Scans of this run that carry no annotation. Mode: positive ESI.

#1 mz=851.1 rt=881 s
mz <- c(114.2, 167.2, 173.5, 223.3, 225.3, 285.3, 297.4, 299.4, 300.4, 313.6, 322.4, 355.4, 356.4, 359.4, 360.4, 371.5, 372.5, 382.4, 429.5, 430.5, 445.6, 446.6)
intensity <- c(18, 10, 28, 16, 20, 39, 8, 48, 15, 7, 8, 100, 38, 37, 13, 40, 17, 9, 24, 14, 19, 10)

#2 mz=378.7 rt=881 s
mz <- c(69.1, 71.2, 83.2, 84.3, 85.2, 87.1, 89.1, 97.2, 107.2, 133.2, 146.8, 151.2, 152.3, 153.1, 173.5, 177.3, 195.3, 254.1, 309.5, 338.7, 362.7, 363.7)
intensity <- c(4, 7, 4, 4, 8, 4, 83, 4, 4, 41, 4, 25, 4, 4, 12, 6, 100, 4, 4, 4, 12, 12)

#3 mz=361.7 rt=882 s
mz <- c(65.2, 69.1, 70.2, 71.2, 85.2, 88.0, 89.1, 122.6, 130.2, 133.2, 133.9, 149.9, 151.2, 161.2, 173.5, 173.5, 203.0, 214.5, 232.7, 234.7, 312.4, 361.6)
intensity <- c(6, 8, 7, 42, 25, 5, 100, 6, 9, 17, 5, 6, 60, 6, 18, 15, 6, 6, 7, 5, 6, 7)

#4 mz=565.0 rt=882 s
mz <- c(173.5, 229.4, 230.4, 281.6, 282.6, 299.6, 309.6, 310.6, 327.6, 327.7, 548.1, 565.0)
intensity <- c(13, 30, 4, 37, 100, 41, 37, 93, 8, 40, 3, 3)

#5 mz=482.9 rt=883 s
mz <- c(89.1, 130.2, 133.2, 134.2, 173.5, 177.3, 195.3, 239.4, 283.5, 284.5, 465.8, 482.9)
intensity <- c(59, 7, 55, 3, 5, 16, 5, 5, 100, 13, 6, 6)

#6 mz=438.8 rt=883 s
mz <- c(89.1, 133.2, 151.2, 173.5, 177.3, 195.3, 239.4, 240.4, 357.5, 421.8)
intensity <- c(47, 42, 4, 6, 6, 4, 100, 7, 6, 5)

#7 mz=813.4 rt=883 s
mz <- c(109.2, 239.5, 313.6, 314.6, 465.7, 539.8, 540.8, 552.1, 553.1, 588.0)
intensity <- c(4, 9, 100, 27, 5, 16, 7, 46, 30, 10)

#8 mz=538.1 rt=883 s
mz <- c(281.6, 282.6, 283.6, 299.6, 300.6, 538.1)
intensity <- c(32, 100, 22, 33, 7, 31)

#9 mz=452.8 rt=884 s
mz <- c(89.1, 133.2, 134.2, 151.2, 173.5, 177.3, 195.3, 239.4, 240.4, 435.8, 452.8)
intensity <- c(56, 44, 3, 4, 4, 7, 3, 100, 9, 6, 5)

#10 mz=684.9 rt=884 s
mz <- c(91.1, 114.2, 167.2, 173.5, 173.5, 190.3, 225.3, 239.3, 285.3, 299.4, 339.6, 355.4, 356.4, 359.4, 360.4, 382.4, 419.4, 425.7, 429.5, 430.5, 684.9, 685.1)
intensity <- c(12, 38, 16, 28, 14, 12, 22, 59, 15, 21, 13, 52, 18, 90, 27, 16, 14, 8, 100, 44, 38, 10)

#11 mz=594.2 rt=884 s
mz <- c(173.5, 282.6, 309.6, 310.6, 311.6, 327.7, 328.7, 338.7, 594.0, 594.2)
intensity <- c(24, 10, 28, 100, 19, 29, 9, 6, 4, 39)

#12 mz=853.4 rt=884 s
mz <- c(223.3, 279.5, 285.3, 299.4, 300.4, 313.6, 314.6, 353.6, 355.4, 356.4, 357.4, 358.4, 359.4, 360.4, 361.4, 371.5, 372.5, 373.5, 430.5, 431.5, 592.1, 593.1)
intensity <- c(13, 12, 20, 28, 13, 59, 18, 31, 30, 42, 39, 21, 16, 16, 17, 26, 21, 23, 14, 14, 100, 99)

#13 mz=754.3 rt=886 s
mz <- c(120.0, 120.2, 158.9, 173.5, 193.4, 229.6, 243.3, 299.8, 313.6, 321.9, 356.3, 402.6, 428.8, 432.2, 497.8, 498.8, 560.1, 716.4, 754.3)
intensity <- c(1, 1, 1, 15, 1, 1, 2, 1, 3, 1, 1, 1, 1, 1, 23, 10, 1, 1, 100)

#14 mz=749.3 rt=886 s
mz <- c(95.2, 173.5, 239.5, 313.6, 314.6, 552.1, 553.1)
intensity <- c(4, 17, 4, 100, 21, 46, 22)

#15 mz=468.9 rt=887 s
mz <- c(89.1, 130.2, 133.2, 173.5, 177.3, 195.3, 239.4, 283.5, 284.5, 451.8, 452.8, 468.9)
intensity <- c(62, 6, 49, 9, 16, 4, 10, 100, 11, 10, 3, 5)

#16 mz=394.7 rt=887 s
mz <- c(89.1, 107.2, 133.2, 151.2, 173.5, 177.3, 195.3, 196.3, 377.7)
intensity <- c(47, 5, 25, 4, 5, 5, 100, 9, 5)

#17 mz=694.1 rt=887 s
mz <- c(106.6, 116.6, 117.2, 161.4, 173.5, 173.5, 175.3, 176.6, 195.9, 202.2, 211.3, 233.4, 309.6, 311.6, 437.6, 495.8, 505.9, 506.9, 540.9, 664.1, 676.3, 694.1)
intensity <- c(2, 3, 7, 2, 5, 11, 5, 3, 2, 2, 7, 4, 4, 5, 3, 4, 11, 5, 2, 5, 3, 100)

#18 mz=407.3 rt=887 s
mz <- c(66.0, 87.1, 89.1, 125.7, 133.2, 135.3, 148.0, 149.3, 173.5, 173.6, 195.3, 231.4, 239.4, 287.5, 291.9, 296.6, 375.7, 379.3, 407.3, 407.4)
intensity <- c(3, 26, 11, 4, 6, 4, 4, 4, 13, 4, 6, 4, 5, 3, 4, 4, 5, 4, 100, 6)

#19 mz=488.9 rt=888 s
mz <- c(83.2, 95.2, 121.2, 125.2, 135.3, 149.3, 153.3, 167.3, 173.5, 203.3, 204.3, 231.4, 245.4, 259.4, 273.5, 287.5, 375.7, 421.8, 457.8, 458.8, 471.8, 488.8)
intensity <- c(9, 9, 11, 14, 15, 14, 17, 10, 15, 100, 12, 57, 50, 38, 27, 27, 7, 10, 29, 7, 14, 6)

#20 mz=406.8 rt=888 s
mz <- c(76.8, 85.2, 87.1, 88.5, 89.1, 95.2, 121.9, 127.2, 133.2, 142.7, 144.8, 161.1, 170.2, 173.5, 173.6, 190.8, 195.3, 283.5, 360.7, 406.7, 406.8)
intensity <- c(4, 4, 100, 4, 7, 5, 4, 4, 6, 4, 4, 4, 4, 12, 5, 4, 7, 5, 5, 11, 4)

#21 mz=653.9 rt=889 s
mz <- c(173.5, 465.7, 466.7, 479.7, 480.7, 481.7, 503.7, 504.7, 535.8, 536.8, 551.8, 561.8, 562.8, 566.8, 579.8, 580.8, 593.9, 594.9, 595.9, 621.9, 622.9, 653.9)
intensity <- c(7, 9, 3, 3, 9, 3, 12, 4, 21, 7, 3, 4, 2, 2, 64, 27, 4, 17, 5, 15, 7, 100)

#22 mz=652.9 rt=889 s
mz <- c(173.5, 465.7, 479.7, 480.7, 503.7, 535.8, 561.8, 579.8, 593.9, 594.9, 621.9)
intensity <- c(9, 13, 3, 8, 15, 34, 5, 100, 23, 31, 28)

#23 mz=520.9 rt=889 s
mz <- c(89.1, 97.2, 97.5, 100.3, 125.2, 125.8, 173.5, 173.5, 215.3, 229.4, 230.4, 303.5, 352.4)
intensity <- c(4, 6, 3, 4, 4, 3, 34, 6, 6, 100, 18, 17, 3)

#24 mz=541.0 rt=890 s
mz <- c(89.1, 90.2, 130.2, 133.2, 134.2, 173.5, 177.3, 239.4, 283.5, 327.5, 327.5, 328.5, 523.9, 524.9, 541.0, 541.1)
intensity <- c(71, 4, 7, 76, 5, 30, 15, 4, 3, 100, 4, 22, 6, 3, 15, 3)

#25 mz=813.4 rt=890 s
mz <- c(119.5, 173.5, 202.9, 239.5, 240.5, 281.3, 294.6, 313.6, 314.6, 315.6, 362.6, 394.2, 531.2, 539.8, 540.8, 541.8, 552.1, 553.1, 554.1, 588.0, 662.2, 798.6)
intensity <- c(5, 54, 5, 6, 8, 5, 5, 100, 58, 10, 5, 5, 6, 14, 20, 8, 38, 48, 14, 8, 6, 6)

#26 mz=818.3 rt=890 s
mz <- c(146.8, 146.9, 173.5, 173.5, 194.9, 229.1, 240.8, 249.3, 252.3, 260.4, 265.3, 268.2, 286.4, 353.6, 412.7, 579.9, 580.9, 592.1, 593.1, 735.9, 813.0, 818.3)
intensity <- c(5, 5, 7, 6, 5, 4, 5, 5, 5, 5, 5, 5, 5, 15, 5, 11, 6, 100, 66, 6, 5, 42)

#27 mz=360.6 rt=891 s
mz <- c(64.9, 68.5, 81.2, 82.9, 99.2, 126.5, 135.5, 145.2, 173.5, 181.2, 300.6, 328.6, 329.6, 351.3, 352.5, 360.6)
intensity <- c(5, 5, 6, 6, 6, 6, 6, 7, 36, 6, 32, 33, 12, 6, 6, 100)

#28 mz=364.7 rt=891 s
mz <- c(61.3, 68.5, 89.1, 96.1, 110.4, 123.0, 133.2, 134.4, 146.8, 146.8, 146.9, 151.2, 152.3, 155.5, 173.5, 178.2, 186.8, 256.8, 310.4, 356.8, 364.7)
intensity <- c(5, 5, 71, 5, 5, 5, 21, 6, 5, 7, 7, 100, 7, 5, 10, 5, 5, 5, 6, 5, 6)

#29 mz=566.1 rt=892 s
mz <- c(173.5, 173.5, 281.6, 282.6, 283.6, 299.6, 300.6, 309.6, 310.6, 311.6, 327.7, 328.7, 566.1)
intensity <- c(7, 3, 32, 100, 21, 30, 7, 37, 92, 21, 34, 10, 80)

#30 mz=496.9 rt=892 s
mz <- c(89.1, 133.2, 134.2, 173.5, 177.3, 195.3, 239.4, 283.5, 284.5, 479.9, 496.9)
intensity <- c(59, 42, 4, 4, 15, 3, 5, 100, 13, 6, 6)

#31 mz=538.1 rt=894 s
mz <- c(173.5, 281.6, 282.6, 283.6, 299.6, 300.6, 538.1)
intensity <- c(3, 37, 100, 21, 39, 8, 34)

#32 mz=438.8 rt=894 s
mz <- c(89.1, 133.2, 151.2, 173.5, 177.3, 195.3, 239.4, 240.4, 357.5, 421.8)
intensity <- c(50, 41, 5, 4, 8, 3, 100, 8, 10, 5)

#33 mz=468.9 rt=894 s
mz <- c(89.1, 130.2, 133.2, 173.5, 177.3, 195.3, 239.4, 283.5, 284.5, 451.8, 468.9)
intensity <- c(74, 7, 57, 7, 16, 3, 13, 100, 12, 9, 4)

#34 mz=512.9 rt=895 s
mz <- c(71.2, 89.1, 90.2, 130.2, 133.2, 134.2, 146.9, 173.5, 177.3, 221.4, 239.4, 283.5, 327.5, 328.5, 495.9, 496.9, 512.9)
intensity <- c(3, 80, 3, 3, 78, 5, 4, 4, 19, 5, 4, 10, 100, 20, 8, 3, 11)

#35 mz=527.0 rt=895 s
mz <- c(87.1, 89.1, 130.2, 133.2, 134.2, 173.5, 177.3, 221.4, 239.4, 283.5, 327.5, 328.5, 509.9, 527.0)
intensity <- c(3, 66, 8, 71, 3, 8, 17, 4, 4, 4, 100, 23, 5, 16)

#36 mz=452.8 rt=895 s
mz <- c(89.1, 133.2, 151.2, 173.5, 177.3, 195.3, 239.4, 240.4, 435.8)
intensity <- c(55, 43, 5, 4, 8, 4, 100, 10, 6)

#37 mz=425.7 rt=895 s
mz <- c(70.0, 71.2, 81.2, 89.1, 90.2, 101.2, 109.2, 117.6, 119.3, 133.2, 134.2, 173.5, 177.3, 239.4, 240.4, 327.3, 343.5, 409.7, 423.7, 425.6, 425.7)
intensity <- c(1, 2, 2, 10, 2, 2, 1, 1, 1, 6, 1, 8, 2, 8, 7, 1, 3, 2, 1, 1, 100)

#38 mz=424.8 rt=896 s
mz <- c(86.0, 89.1, 92.9, 95.2, 101.2, 101.4, 106.1, 109.2, 130.2, 133.2, 134.2, 173.5, 202.5, 239.4, 240.4, 283.5, 343.5, 344.5, 384.5, 408.7, 409.7)
intensity <- c(10, 95, 9, 14, 21, 11, 9, 12, 14, 65, 16, 86, 10, 100, 62, 12, 44, 10, 17, 13, 15)

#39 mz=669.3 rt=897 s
mz <- c(173.5, 283.5, 284.5, 311.6, 311.6, 312.6, 669.3)
intensity <- c(16, 100, 19, 4, 94, 17, 80)

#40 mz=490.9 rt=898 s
mz <- c(81.2, 83.3, 91.4, 109.2, 112.0, 173.5, 173.5, 271.5, 281.7, 285.5, 286.5, 299.5, 300.5, 315.5, 328.6, 329.6, 330.6, 332.1, 404.7, 461.3)
intensity <- c(6, 5, 6, 6, 5, 8, 21, 10, 6, 47, 13, 100, 19, 6, 5, 26, 7, 6, 8, 6)

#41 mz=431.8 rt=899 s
mz <- c(105.1, 147.2, 148.2, 149.2, 165.3, 166.3, 173.5, 309.6, 310.6, 310.6, 431.8)
intensity <- c(6, 18, 100, 5, 47, 4, 15, 31, 10, 4, 40)

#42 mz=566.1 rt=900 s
mz <- c(173.5, 281.6, 282.6, 283.6, 299.6, 300.6, 309.6, 310.6, 311.6, 327.7, 328.7, 566.1)
intensity <- c(9, 32, 100, 21, 27, 6, 28, 92, 21, 24, 5, 55)

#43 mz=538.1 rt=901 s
mz <- c(173.5, 173.5, 173.5, 281.6, 282.6, 282.6, 283.6, 284.6, 299.6, 300.6, 301.6)
intensity <- c(6, 25, 18, 32, 77, 34, 100, 14, 29, 35, 4)

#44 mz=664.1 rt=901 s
mz <- c(173.5, 383.5, 384.5, 439.6, 440.6, 441.6, 495.8, 496.8, 497.8, 551.9, 552.9, 553.9, 608.0, 609.0, 610.0)
intensity <- c(3, 10, 9, 22, 43, 7, 42, 100, 17, 16, 70, 12, 8, 73, 18)

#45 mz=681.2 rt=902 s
mz <- c(173.5, 383.5, 439.6, 440.6, 495.8, 496.8, 551.9, 552.9, 608.0, 609.0, 664.1, 665.1)
intensity <- c(4, 8, 33, 10, 100, 34, 63, 23, 60, 29, 89, 55)

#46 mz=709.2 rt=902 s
mz <- c(173.5, 173.5, 439.6, 440.6, 441.7, 460.2, 484.4, 495.8, 496.8, 496.8, 497.8, 546.1, 551.9, 552.9, 553.9, 593.1, 608.0, 609.0, 610.0, 664.1, 665.1, 666.1)
intensity <- c(39, 88, 19, 21, 7, 7, 7, 41, 100, 7, 15, 7, 24, 68, 13, 7, 8, 60, 16, 7, 100, 36)

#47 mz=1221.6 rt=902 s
mz <- c(149.2, 167.2, 173.5, 221.3, 223.3, 239.3, 281.3, 285.3, 286.3, 299.4, 300.4, 341.4, 355.4, 356.4, 359.4, 360.4, 371.5, 372.5, 429.5, 430.5, 445.6, 446.6)
intensity <- c(9, 12, 15, 11, 12, 9, 17, 38, 10, 39, 11, 11, 100, 40, 62, 21, 46, 10, 38, 21, 21, 11)

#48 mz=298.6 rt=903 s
mz <- c(57.9, 59.1, 62.0, 67.2, 75.6, 78.6, 87.1, 89.2, 173.5, 178.7, 203.6, 246.3, 258.5, 258.5, 277.1, 298.6, 298.6)
intensity <- c(6, 7, 7, 5, 6, 6, 12, 6, 31, 6, 6, 6, 11, 14, 5, 91, 100)

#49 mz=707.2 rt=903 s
mz <- c(114.9, 173.5, 383.5, 406.5, 439.6, 440.6, 441.6, 495.8, 496.8, 497.8, 502.4, 551.9, 552.9, 553.9, 608.0, 609.0, 610.0, 664.1, 664.2, 665.1, 666.1, 667.1)
intensity <- c(4, 85, 7, 4, 45, 16, 4, 100, 46, 13, 4, 68, 34, 11, 69, 29, 12, 95, 7, 71, 22, 5)

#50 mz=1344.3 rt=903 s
mz <- c(127.5, 135.4, 148.7, 154.3, 173.5, 173.5, 208.9, 217.1, 390.2, 439.6, 440.6, 495.8, 496.8, 551.9, 552.9, 558.6, 608.0, 609.0, 664.1, 665.1, 993.9, 1015.2)
intensity <- c(4, 4, 5, 5, 18, 64, 5, 6, 6, 17, 7, 82, 38, 54, 51, 5, 55, 43, 100, 96, 6, 6)

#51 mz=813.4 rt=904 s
mz <- c(95.2, 160.3, 173.5, 173.5, 192.4, 262.7, 267.6, 274.5, 313.6, 314.6, 315.6, 353.2, 370.0, 385.7, 392.3, 540.8, 541.8, 552.1, 553.1, 554.1, 588.0, 589.1)
intensity <- c(8, 5, 8, 62, 5, 5, 6, 5, 100, 63, 12, 7, 5, 6, 6, 16, 7, 22, 48, 17, 8, 10)

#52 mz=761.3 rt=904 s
mz <- c(89.1, 95.2, 109.2, 133.2, 173.5, 173.5, 173.6, 212.8, 221.0, 237.2, 241.2, 257.3, 313.6, 314.6, 325.6, 326.6, 488.6, 517.4, 564.1, 565.1, 679.4, 761.3)
intensity <- c(4, 6, 4, 6, 18, 6, 6, 4, 4, 4, 4, 4, 100, 18, 80, 25, 4, 4, 61, 32, 4, 8)

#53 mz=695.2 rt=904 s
mz <- c(131.8, 173.5, 231.2, 274.7, 287.1, 309.6, 311.6, 312.6, 383.5, 439.6, 440.6, 495.8, 496.8, 525.9, 551.9, 552.9, 608.0, 609.0, 647.7, 664.1, 665.1, 695.3)
intensity <- c(3, 6, 3, 3, 3, 19, 22, 5, 6, 32, 7, 100, 31, 3, 65, 32, 68, 32, 4, 96, 68, 22)

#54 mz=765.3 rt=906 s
mz <- c(85.1, 85.1, 101.2, 102.2, 134.0, 138.2, 148.1, 148.1, 155.4, 163.5, 173.5, 173.5, 174.8, 258.4, 321.5, 326.7, 497.8, 509.8, 623.1, 638.2, 672.5, 684.3)
intensity <- c(8, 13, 31, 100, 8, 8, 8, 9, 8, 8, 11, 48, 9, 9, 12, 9, 80, 39, 11, 11, 10, 10)

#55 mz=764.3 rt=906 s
mz <- c(85.5, 94.9, 95.8, 96.4, 100.2, 101.2, 102.2, 106.1, 113.7, 136.9, 153.4, 173.5, 173.5, 268.5, 283.9, 384.9, 491.9)
intensity <- c(3, 3, 3, 3, 11, 100, 77, 4, 5, 5, 6, 52, 24, 7, 6, 7, 11)

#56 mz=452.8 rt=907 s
mz <- c(71.2, 71.9, 89.1, 90.2, 101.2, 104.5, 114.3, 133.2, 134.2, 151.2, 157.8, 173.5, 173.5, 177.3, 195.3, 221.2, 227.1, 239.4, 240.4, 265.2, 283.5)
intensity <- c(5, 4, 61, 11, 5, 4, 4, 53, 9, 6, 4, 6, 16, 9, 5, 5, 4, 100, 42, 4, 8)

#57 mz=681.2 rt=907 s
mz <- c(383.5, 439.6, 440.6, 495.8, 496.8, 551.9, 552.9, 608.0, 609.0, 664.1, 665.1)
intensity <- c(7, 34, 9, 100, 34, 66, 26, 62, 29, 87, 49)

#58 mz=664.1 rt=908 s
mz <- c(327.4, 383.5, 384.5, 439.6, 440.6, 495.8, 496.8, 551.9, 552.9, 608.0, 609.0, 664.1)
intensity <- c(4, 17, 3, 49, 13, 100, 33, 54, 20, 49, 23, 40)

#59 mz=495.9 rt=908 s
mz <- c(89.1, 130.2, 133.2, 173.5, 173.5, 177.3, 195.3, 197.4, 239.4, 283.5, 303.6, 361.6, 363.6, 364.7, 399.7, 427.7, 445.8, 477.8, 478.8, 479.9, 495.9, 496.1)
intensity <- c(53, 4, 47, 10, 12, 16, 5, 5, 4, 100, 8, 4, 18, 5, 6, 5, 9, 12, 5, 6, 6, 5)

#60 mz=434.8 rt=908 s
mz <- c(89.1, 133.2, 171.3, 173.5, 185.3, 199.4, 200.4, 403.7)
intensity <- c(5, 3, 8, 17, 16, 100, 8, 3)

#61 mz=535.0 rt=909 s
mz <- c(71.4, 72.4, 96.1, 99.6, 105.4, 137.4, 144.0, 173.5, 173.5, 188.4, 212.8, 243.4, 244.4, 269.0, 271.2, 275.5, 317.5, 426.0, 451.6)
intensity <- c(5, 5, 5, 5, 5, 5, 5, 33, 13, 5, 5, 100, 16, 5, 5, 5, 13, 6, 6)

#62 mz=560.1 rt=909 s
mz <- c(89.1, 90.9, 120.4, 163.2, 173.5, 211.3, 217.3, 224.8, 235.5, 237.1, 255.5, 269.5, 283.0, 311.8, 355.4, 375.6, 410.9, 486.0, 519.8, 560.1)
intensity <- c(5, 3, 3, 3, 28, 4, 3, 3, 4, 3, 4, 6, 4, 3, 4, 3, 3, 4, 4, 100)

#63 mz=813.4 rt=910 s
mz <- c(95.2, 109.2, 173.5, 239.5, 313.6, 314.6, 465.7, 539.8, 540.8, 552.1, 553.1, 588.0)
intensity <- c(5, 4, 13, 8, 100, 23, 4, 13, 4, 39, 26, 8)

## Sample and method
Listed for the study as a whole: Synechococcus, environmental samples
MS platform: Orbitrap ID-X
Extract: PPL solid-phase extraction
Method: Orbitrap ID-X, positive mode, MS2
Data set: DOM Interlab-LCMS 2021 - lab13
Keywords: DOM, Interlab study
MassIVE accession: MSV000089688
